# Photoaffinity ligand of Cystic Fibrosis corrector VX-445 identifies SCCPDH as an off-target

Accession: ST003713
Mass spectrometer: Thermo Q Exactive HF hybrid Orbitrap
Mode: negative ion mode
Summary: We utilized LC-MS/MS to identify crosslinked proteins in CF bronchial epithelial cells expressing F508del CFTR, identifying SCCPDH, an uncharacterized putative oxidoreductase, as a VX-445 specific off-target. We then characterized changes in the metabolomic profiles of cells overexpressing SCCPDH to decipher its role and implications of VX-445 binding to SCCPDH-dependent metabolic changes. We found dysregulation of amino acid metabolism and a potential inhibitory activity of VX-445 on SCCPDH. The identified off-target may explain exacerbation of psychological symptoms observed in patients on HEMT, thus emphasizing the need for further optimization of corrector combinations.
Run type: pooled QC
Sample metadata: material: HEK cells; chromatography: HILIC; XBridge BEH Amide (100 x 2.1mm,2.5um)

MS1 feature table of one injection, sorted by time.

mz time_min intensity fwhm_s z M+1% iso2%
132.867 8.14 5.4e4 4 - - -
134.864 8.14 2.9e4 4 - - -
112.985 8.14 2.8e5 2 - - -
134.894 8.16 6.3e4 2 - - -
78.959 8.18 1.1e5 3 - - -
238.994 8.18 5.3e4 4 - - -
386.063 8.19 6.5e4 3 1 11 -
78.959 8.20 1.3e5 5 - - -
343.020 8.20 1.3e5 3 1 8 -
500.073 8.20 3.8e4 4 - - -
133.014 8.21 2.6e5 1 - - -
480.086 8.22 2.9e4 7 - - -
112.985 8.22 2.0e5 3 - - -
521.133 8.22 1.8e5 5 1 15 -
306.064 8.22 5.4e4 4 - - -
270.932 8.23 1.2e5 6 1 12 -
479.094 8.23 9.7e4 8 - - -
325.991 8.23 4.1e4 6 - - -
131.045 8.23 2.7e4 9 - - -
100.933 8.24 2.4e5 2 - - -
179.056 8.25 2.5e5 1 - - -
349.013 8.25 3.8e4 12 - - -
306.066 8.25 1.0e5 3 - - -
106.040 8.25 7.0e4 2 - - -
614.165 8.25 1.9e5 6 1 12 9
128.035 8.25 1.8e5 3 - - -
306.087 8.26 1.1e5 3 - - -
920.248 8.26 4.2e4 4 - - -
273.092 8.26 2.7e4 6 - - -
94.995 8.27 4.4e4 7 - - -
232.932 8.27 4.4e4 16 - - -
217.013 8.27 2.8e4 7 - - -
128.035 8.27 2.3e5 1 - - -
615.156 8.27 6.8e4 5 - - -
317.007 8.27 4.4e4 11 - - -
228.996 8.27 3.8e4 4 - - -
146.045 8.28 1.5e5 3 - - -
299.016 8.28 3.4e4 12 - - -
373.011 8.28 3.0e4 5 - - -
78.959 8.28 1.6e5 2 - - -
